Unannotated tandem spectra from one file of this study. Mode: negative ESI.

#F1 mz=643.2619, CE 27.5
57.0333 0.03; 59.0126 0.21; 71.0127 0.20; 72.9921 0.04; 73.0283 0.03; 75.0076 0.20; 85.0284 0.23; 87.0077 0.08; 89.0232 0.04; 93.0335 0.05; 95.0130 0.03; 99.0077 0.08; 101.0234 0.05; 113.0235 0.22; 133.0288 0.03; 134.0366 0.05; 161.0236 0.05; 173.0455 0.04; 191.0554 0.07; 193.0503 0.04; 599.2720 1.00; 600.2755 0.16

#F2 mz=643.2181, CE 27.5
91.0543 0.05; 161.0602 1.00; 162.0637 0.05

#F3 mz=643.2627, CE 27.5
59.0126 0.03; 71.0127 0.03; 85.0283 0.03; 108.0208 0.54; 109.0289 0.10; 113.0236 0.02; 135.0444 0.02; 152.0109 1.00; 153.0177 0.05; 161.0239 0.02; 163.0395 0.04; 183.1385 0.04; 195.1388 0.04; 213.1497 0.12; 429.1048 0.09; 447.1163 0.02; 643.2623 0.83

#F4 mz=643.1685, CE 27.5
59.0126 0.04; 71.0127 0.03; 85.0285 0.03; 93.0336 0.48; 96.9592 0.02; 108.0208 0.51; 109.0291 0.09; 113.0237 0.02; 121.0287 0.02; 134.0366 0.04; 135.0447 0.02; 152.0110 1.00; 153.0172 0.05; 163.0397 0.05; 169.0656 0.07; 179.0349 0.02; 191.0559 0.05; 193.0500 0.02; 213.0557 0.13; 429.1046 0.43; 430.1086 0.04; 643.1682 0.66

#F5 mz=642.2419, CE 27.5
59.0126 0.06; 61.9872 0.39; 71.0127 0.03; 73.0283 0.05; 97.0285 0.05; 101.0235 0.03; 189.1281 0.16; 191.0710 0.04; 205.0868 0.12; 269.1917 0.02; 313.1816 1.00; 314.1850 0.11; 331.1921 0.21; 332.1958 0.02; 355.1923 0.07; 373.2035 0.04

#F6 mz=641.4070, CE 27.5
59.0126 0.06; 61.9869 0.02; 97.0285 0.21; 119.0856 0.05; 127.0758 0.11; 137.0967 0.09; 171.1024 0.24; 185.1181 0.07; 189.1280 0.11; 191.0552 0.04; 191.0699 0.03; 205.0869 0.10; 207.1016 0.05; 269.1919 0.05; 283.1708 0.04; 291.1981 0.08; 309.2079 0.81; 310.2113 0.06; 313.1815 0.44; 314.1840 0.04; 331.1923 1.00; 332.1949 0.09

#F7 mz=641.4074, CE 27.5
59.0126 0.04; 61.9872 0.03; 97.0285 0.19; 111.0805 0.02; 127.0757 0.08; 133.0286 0.02; 161.0238 0.03; 189.1282 0.08; 191.0557 0.06; 191.0713 0.03; 197.1178 0.09; 205.0864 0.07; 207.1020 0.02; 269.1918 0.05; 283.1720 0.05; 291.1971 0.04; 309.2079 0.23; 310.2120 0.02; 313.1817 0.37; 314.1848 0.04; 331.1921 1.00; 332.1960 0.09

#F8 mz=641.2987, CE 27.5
123.0810 0.03; 149.0603 1.00; 150.0637 0.05; 311.1145 0.07; 329.1766 0.13; 347.1873 0.07

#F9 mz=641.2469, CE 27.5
59.0126 0.02; 71.0127 0.04; 85.0284 0.04; 93.0337 0.04; 108.0208 0.55; 109.0290 0.09; 113.0234 0.02; 116.9278 0.02; 134.0368 0.02; 137.0237 0.03; 152.0110 1.00; 153.0184 0.05; 163.0397 0.04; 191.0562 0.05; 429.1050 0.11; 641.2466 0.82

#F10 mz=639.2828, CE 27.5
119.0495 1.00; 120.0527 0.04; 163.0396 0.73; 164.0429 0.04; 189.1283 0.04; 205.0868 0.02; 313.1817 0.24; 314.1851 0.03

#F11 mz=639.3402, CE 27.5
59.0126 1.00; 61.9871 0.03; 69.0334 0.15; 71.0127 0.05; 85.0285 0.02; 89.0234 0.04; 97.0285 0.33; 101.0234 0.03; 113.0236 0.06; 115.0392 0.08; 119.0342 0.02; 161.0446 0.03; 319.2284 0.14; 417.2654 0.72; 418.2690 0.10; 441.2655 0.06

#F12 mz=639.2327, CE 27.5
72.9920 0.19; 73.0284 0.02; 113.0236 0.03; 119.0495 1.00; 120.0528 0.03; 137.0966 0.04; 145.0290 0.04; 155.1073 0.52; 156.1108 0.02; 163.0396 0.61; 164.0428 0.03; 191.0564 0.03; 199.0975 0.15; 255.0304 0.06; 256.0336 0.04; 283.0256 0.14; 284.0289 0.10; 285.0313 0.09; 301.0358 0.04; 439.1252 0.10; 457.1366 0.05; 639.2311 0.73

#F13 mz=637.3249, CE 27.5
59.0126 1.00; 71.0127 0.06; 85.0285 0.02; 89.0234 0.03; 99.0442 0.69; 101.0233 0.03; 113.0237 0.04; 161.0241 0.02; 161.0448 0.02; 173.0448 0.02; 191.0555 0.04; 333.2076 0.02; 495.2614 0.07; 577.3022 0.05

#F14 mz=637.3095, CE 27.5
58.0047 0.03; 59.0127 1.00; 71.0127 0.42; 72.9921 0.03; 73.0284 0.06; 85.0285 0.14; 87.0076 0.04; 89.0234 0.38; 93.0338 0.03; 95.0129 0.05; 101.0235 0.24; 113.0236 0.24; 119.0342 0.14; 143.0344 0.04; 161.0451 0.06; 179.0559 0.09; 191.0559 0.09; 517.2672 0.46; 518.2726 0.06; 535.2775 0.25; 577.2884 0.25; 578.2897 0.04

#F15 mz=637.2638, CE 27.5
59.0126 1.00; 71.0127 0.24; 73.0283 0.30; 78.9579 0.10; 83.0127 0.09; 85.0285 0.05; 89.0234 0.06; 96.9686 0.08; 101.0235 0.33; 113.0235 0.11; 119.0341 0.04; 131.0344 0.03; 143.0343 0.03; 149.0449 0.06; 155.1072 0.05; 161.0450 0.10; 191.0555 0.02; 221.0664 0.03; 233.0949 0.10; 299.0206 0.02; 359.1717 0.06

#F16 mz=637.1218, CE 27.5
117.0339 0.04; 183.0448 0.07; 191.0558 0.05; 211.0401 0.03; 227.0350 0.04; 255.0304 0.40; 256.0338 0.03; 283.0255 1.00; 284.0296 0.10

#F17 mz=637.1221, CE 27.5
117.0336 0.02; 133.0288 0.02; 183.0449 0.06; 191.0558 0.03; 211.0400 0.03; 227.0353 0.04; 255.0303 0.37; 256.0336 0.02; 283.0254 1.00; 284.0296 0.09

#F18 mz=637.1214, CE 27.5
117.0337 0.03; 183.0449 0.07; 191.0560 0.04; 211.0399 0.03; 227.0351 0.05; 255.0303 0.41; 256.0342 0.03; 283.0255 1.00; 284.0297 0.09

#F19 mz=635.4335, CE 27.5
69.0334 0.04; 83.0494 0.03; 111.0444 0.07; 137.0965 0.02; 203.1440 0.05; 233.1550 0.05; 271.2076 0.04; 273.2234 0.03; 275.2390 0.07; 315.1973 1.00; 316.2006 0.12; 319.2286 0.74; 320.2314 0.08; 577.2700 0.03

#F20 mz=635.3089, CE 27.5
59.0126 0.19; 69.0334 0.17; 71.0127 0.04; 85.0284 0.03; 97.0285 1.00; 98.0318 0.03; 113.0236 0.02; 115.0392 0.16; 161.0240 0.05; 259.0827 0.03; 331.1919 0.04; 333.2078 0.06; 431.2446 0.10

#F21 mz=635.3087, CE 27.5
59.0126 0.21; 69.0334 0.17; 71.0127 0.03; 85.0285 0.03; 97.0285 1.00; 98.0319 0.02; 115.0393 0.16; 259.0825 0.03; 333.2079 0.06; 431.2447 0.11

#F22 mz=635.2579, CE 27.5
57.0334 0.03; 59.0127 0.25; 71.0127 0.23; 72.9919 0.05; 73.0284 0.05; 75.0077 0.25; 83.0130 0.03; 85.0285 0.25; 87.0077 0.09; 89.0235 0.05; 93.0335 0.05; 95.0129 0.03; 96.9591 0.03; 99.0079 0.07; 101.0236 0.06; 113.0236 0.22; 119.0493 0.03; 163.0397 0.03; 173.0452 0.07; 191.0559 0.17; 591.2670 1.00; 592.2715 0.15

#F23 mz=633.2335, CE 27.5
59.0126 1.00; 71.0127 0.21; 73.0284 0.24; 78.9579 0.07; 83.0128 0.08; 85.0285 0.03; 89.0234 0.07; 96.9686 0.05; 101.0235 0.30; 113.0236 0.11; 119.0342 0.05; 131.0344 0.03; 143.0341 0.04; 149.0451 0.08; 161.0451 0.12; 191.0559 0.02; 221.0671 0.03; 233.0953 0.07; 355.1404 0.02

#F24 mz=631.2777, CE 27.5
93.0336 0.77; 94.0369 0.03; 137.0238 1.00; 138.0271 0.05; 191.0712 0.05; 205.0869 0.04; 331.1922 0.32; 332.1958 0.03

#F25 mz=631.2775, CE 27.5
93.0336 0.80; 94.0369 0.02; 137.0237 1.00; 138.0270 0.03; 191.0709 0.05; 205.0868 0.04; 331.1920 0.30; 332.1955 0.04

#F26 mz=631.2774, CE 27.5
59.0127 0.02; 93.0336 0.19; 137.0238 1.00; 138.0272 0.04; 299.0779 0.05; 313.1820 0.03; 331.1922 0.06; 631.2767 0.14

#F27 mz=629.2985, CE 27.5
123.0444 0.71; 124.0477 0.02; 153.0552 1.00; 154.0586 0.04; 313.1818 0.14; 315.1093 0.10

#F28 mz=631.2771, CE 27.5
59.0127 0.02; 137.0238 1.00; 138.0271 0.04; 455.2288 0.03

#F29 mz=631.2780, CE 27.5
137.0238 1.00; 138.0272 0.04; 299.0780 0.05; 631.2775 0.21

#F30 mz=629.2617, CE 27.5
108.0208 0.03; 109.0286 0.67; 110.0321 0.02; 153.0188 1.00; 154.0222 0.03

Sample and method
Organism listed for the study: Solidago canadensis
Mass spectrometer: Q Exactive
Title: Reference metabolome of Solidago canadensis, several tissues, redundant spectra removed
